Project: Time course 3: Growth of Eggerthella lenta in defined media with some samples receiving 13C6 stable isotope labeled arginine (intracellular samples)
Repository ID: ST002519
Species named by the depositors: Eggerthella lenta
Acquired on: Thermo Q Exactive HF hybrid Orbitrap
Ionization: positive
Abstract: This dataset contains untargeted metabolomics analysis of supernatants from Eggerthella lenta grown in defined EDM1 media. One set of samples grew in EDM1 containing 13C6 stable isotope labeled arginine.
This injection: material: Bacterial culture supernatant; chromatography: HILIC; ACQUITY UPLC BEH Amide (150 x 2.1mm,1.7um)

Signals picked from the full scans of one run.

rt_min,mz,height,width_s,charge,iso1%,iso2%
6.88,232.1096,8.3e4,5,-,-,-
6.88,880.5750,5.2e4,2,-,-,-
6.88,101.1074,5.0e4,5,-,-,-
6.88,194.9458,4.8e4,4,-,-,-
6.89,197.0687,7.1e4,5,-,-,-
6.91,293.9733,3.0e5,3,-,-,-
6.92,459.8983,3.6e5,4,-,-,-
6.92,543.8599,3.2e5,3,-,-,-
6.92,629.8190,1.7e5,3,-,-,-
6.92,545.8576,1.5e5,3,-,-,-
6.93,375.9366,3.1e5,3,-,-,-
6.93,69.0701,2.4e5,4,-,-,-
6.93,712.9094,1.4e5,3,-,-,-
6.93,377.0644,1.3e5,3,-,-,-
6.93,461.0260,1.1e5,4,-,-,-
6.94,627.8208,3.7e5,3,-,-,-
6.94,280.8187,3.6e5,5,-,-,-
6.94,75.0318,1.8e5,4,-,-,-
6.94,461.8966,1.8e5,4,-,-,-
6.94,711.7823,1.7e5,5,-,-,-
6.94,532.7036,1.6e5,4,-,-,-
6.94,448.7413,1.2e5,3,-,-,-
6.94,85.8715,1.1e5,3,-,-,-
6.94,269.9830,9.7e4,4,-,-,-
6.95,131.6768,6.9e5,4,-,-,-
6.95,282.8161,2.2e5,5,-,-,-
6.95,86.3215,2.1e5,4,-,-,-
6.95,85.8726,2.0e5,3,-,-,-
6.95,214.9723,1.2e5,9,-,-,-
6.95,73.0287,1.1e5,5,-,-,-
6.96,106.0863,3.5e5,6,-,-,-
6.96,173.1285,2.1e5,4,-,-,-
6.96,232.0270,1.2e5,3,-,-,-
6.98,176.0918,6.1e5,4,-,-,-
6.98,120.0657,2.2e5,21,-,-,-
6.99,214.1455,2.6e5,12,-,-,-
6.99,228.1965,5.7e4,32,-,-,-
6.99,78.0422,4.6e4,13,-,-,-
7.00,214.0304,2.4e5,9,-,-,-
7.00,102.0551,7.0e4,5,-,-,-
7.00,98.0965,5.7e4,22,-,-,-
7.00,107.0491,5.4e4,3,-,-,-
7.01,200.1643,2.0e5,20,-,-,-
7.01,186.1491,2.0e5,14,-,-,-
7.01,198.1766,1.2e5,4,-,-,-
7.01,159.1211,6.7e4,8,-,-,-
7.01,91.0543,4.5e4,8,-,-,-
7.02,102.1278,1.1e5,28,-,-,-
7.02,139.1230,9.8e4,8,-,-,-
7.02,134.0272,8.2e4,8,-,-,-
7.02,214.1190,7.8e4,6,-,-,-
7.02,184.1335,6.7e4,8,-,-,-
7.02,266.1517,6.0e4,6,-,-,-
7.02,164.1365,5.7e4,24,-,-,-
7.03,203.2238,7.0e4,6,-,-,-
7.04,128.1182,8.4e4,12,-,-,-
7.05,214.0639,6.8e4,5,-,-,-
7.05,98.0713,4.3e4,6,-,-,-
7.06,87.0918,4.0e5,9,-,-,-
7.06,214.0704,3.4e5,7,-,-,-
7.06,144.9824,2.4e5,9,-,-,-
7.06,198.1769,1.6e5,7,-,-,-
7.06,196.1591,1.4e5,6,-,-,-
7.06,210.0591,9.1e4,33,-,-,-
7.06,134.1175,8.0e4,17,-,-,-
7.06,60.0639,7.7e4,22,-,-,-
7.06,170.0964,6.9e4,35,-,-,-
7.06,60.0558,6.6e4,6,-,-,-
7.06,150.1127,6.3e4,6,-,-,-
7.06,174.1279,6.2e4,35,-,-,-
7.06,101.1074,6.0e4,8,-,-,-
7.06,196.1534,5.6e4,5,-,-,-
7.06,99.0917,5.6e4,7,-,-,-
7.06,115.1231,5.2e4,8,-,-,-
7.06,200.1917,4.9e4,37,-,-,-
7.06,117.1386,4.8e4,6,-,-,-
7.06,196.1191,4.2e4,6,-,-,-
7.06,116.8909,4.1e4,8,-,-,-
7.07,77.0389,5.6e5,16,-,-,-
7.07,196.1803,1.2e5,12,-,-,-
7.07,125.0710,6.6e4,8,-,-,-
7.07,152.0475,5.5e4,5,-,-,-
7.07,217.0973,4.9e4,12,-,-,-
7.08,88.1121,7.4e4,11,-,-,-
7.08,172.1528,5.2e4,11,-,-,-
7.09,182.0815,2.3e5,4,-,-,-
7.09,60.0446,1.9e5,25,-,-,-
7.09,116.1071,6.5e4,9,-,-,-
7.11,197.1675,5.4e4,12,-,-,-
7.12,345.1844,5.8e5,4,1,21,-
7.12,131.6756,1.2e5,7,-,-,-
7.12,192.0400,9.0e4,6,-,-,-
7.12,80.0495,8.8e4,4,-,-,-
7.12,139.9149,8.2e4,16,-,-,-
7.12,173.1285,7.9e4,4,-,-,-
7.12,274.8734,6.1e4,5,-,-,-
7.12,643.2900,5.9e4,7,-,-,-
7.12,214.0532,5.1e4,7,-,-,-
7.12,264.8450,4.7e4,9,-,-,-
7.13,84.0809,2.7e5,21,-,-,-
7.13,232.0269,2.5e5,4,-,-,-
7.13,269.9828,1.8e5,6,-,-,-
7.13,156.0423,1.8e5,3,-,-,-
7.13,400.0698,9.2e4,5,-,-,-
7.13,101.0791,9.1e4,12,-,-,-
7.13,138.0916,7.8e4,38,-,-,-
7.13,485.1586,7.2e4,4,-,-,-
7.13,98.0601,6.9e4,22,-,-,-
7.13,439.0339,6.8e4,5,-,-,-
7.13,357.0724,5.3e4,5,-,-,-
7.13,89.0597,4.9e4,23,-,-,-
7.13,448.2098,4.8e4,3,-,-,-
7.13,96.9219,4.5e4,3,-,-,-
7.14,221.0923,5.1e5,3,-,-,-
7.14,132.5294,1.7e5,5,-,-,-
7.14,447.2031,6.3e4,4,-,-,-
7.14,259.9537,4.2e4,4,-,-,-
7.15,97.0761,3.4e5,4,-,-,-
7.15,116.0836,7.4e4,3,-,-,-
7.17,137.0687,9.8e4,4,-,-,-
7.19,86.1009,5.5e4,6,-,-,-
7.20,70.0652,3.0e5,3,-,-,-
7.20,198.1768,1.4e5,5,-,-,-
7.20,105.0700,1.0e5,8,-,-,-
7.20,125.0711,7.6e4,28,-,-,-
7.20,200.1149,6.5e4,3,-,-,-
7.20,184.1335,6.3e4,18,-,-,-
7.20,150.1125,6.0e4,16,-,-,-
7.20,196.1192,4.6e4,29,-,-,-
7.20,98.0713,4.5e4,23,-,-,-
7.20,172.1335,4.3e4,6,-,-,-
7.22,196.1804,1.1e5,10,-,-,-
7.22,214.1155,9.8e4,16,-,-,-
7.22,130.0976,9.0e4,26,-,-,-
7.22,214.0601,9.0e4,6,-,-,-
7.22,214.1232,8.0e4,2,-,-,-
7.22,85.0761,5.8e4,36,-,-,-
7.22,62.0602,4.9e4,15,-,-,-
7.22,214.0401,4.6e4,6,-,-,-
7.24,138.1027,4.1e5,4,-,-,-
7.24,214.1485,2.4e5,13,1,12,-
7.26,77.0389,5.7e5,6,-,-,-
7.26,214.1122,1.9e5,10,-,-,-
7.26,198.1768,1.2e5,7,-,-,-
7.26,146.9805,1.2e5,27,-,-,-
7.26,117.1023,1.1e5,32,-,-,-
7.26,214.0635,1.1e5,5,-,-,-
7.26,118.0675,5.5e4,8,-,-,-
7.26,234.1152,5.0e4,25,-,-,-
7.26,115.1230,5.0e4,27,-,-,-
7.26,117.1387,4.6e4,14,-,-,-
7.26,141.1025,4.4e4,3,-,-,-
7.26,196.1560,4.3e4,4,-,-,-
7.26,214.2036,4.2e4,21,-,-,-
7.26,70.0652,3.1e5,5,-,-,-
7.26,141.9587,2.2e5,11,-,-,-
7.26,60.0558,1.1e5,9,-,-,-
7.26,180.1596,7.9e4,39,-,-,-
7.26,159.9694,5.6e4,9,-,-,-
7.28,60.0446,1.7e5,12,-,-,-
7.29,215.1037,8.7e4,10,-,-,-
7.29,214.1223,7.3e4,7,-,-,-
7.29,184.9853,5.2e4,8,-,-,-
7.29,99.0917,4.9e4,29,-,-,-
7.30,136.0758,6.6e5,9,1,6,-
7.30,95.0492,1.7e5,16,-,-,-
7.30,172.9566,4.8e4,8,-,-,-
7.30,97.9688,4.8e4,24,-,-,-
7.32,163.0537,5.9e5,3,1,6,-
7.32,171.1129,1.8e5,2,-,-,-
7.33,209.9965,2.1e5,5,-,-,-
7.33,145.0974,1.9e5,5,-,-,-
7.33,196.1591,1.2e5,29,-,-,-
7.33,237.0358,1.1e5,5,-,-,-
7.33,390.9846,8.8e4,4,-,-,-
7.33,188.0146,8.7e4,3,-,-,-
7.33,225.9703,7.9e4,5,-,-,-
7.33,113.1074,6.8e4,25,-,-,-
7.33,113.0710,6.8e4,18,-,-,-
7.33,249.9829,6.1e4,7,-,-,-
7.33,152.0475,5.3e4,12,-,-,-
7.33,446.1357,4.1e4,4,-,-,-
7.34,72.0809,7.1e5,3,-,-,-
7.34,87.0263,4.4e5,3,-,-,-
7.34,61.0109,3.9e5,2,-,-,-
7.34,70.0652,2.9e5,8,-,-,-
7.34,353.0290,2.4e5,4,1,12,22
7.34,74.0239,7.1e4,3,-,-,-
7.34,105.0005,6.7e4,3,-,-,-
7.34,392.9843,6.1e4,4,-,-,-
7.34,89.0420,6.1e4,4,-,-,-
7.34,85.0285,5.9e4,2,-,-,-
7.34,363.1405,5.5e4,4,-,-,-
7.34,217.0979,4.8e4,18,-,-,-
7.35,194.0225,3.1e5,4,-,-,-
7.35,151.0556,2.6e5,3,-,-,-
7.35,134.0311,2.3e5,2,-,-,-
7.35,375.0107,1.9e5,4,-,-,-
7.35,352.0212,1.5e5,4,-,-,-
7.35,501.0718,1.2e5,4,-,-,-
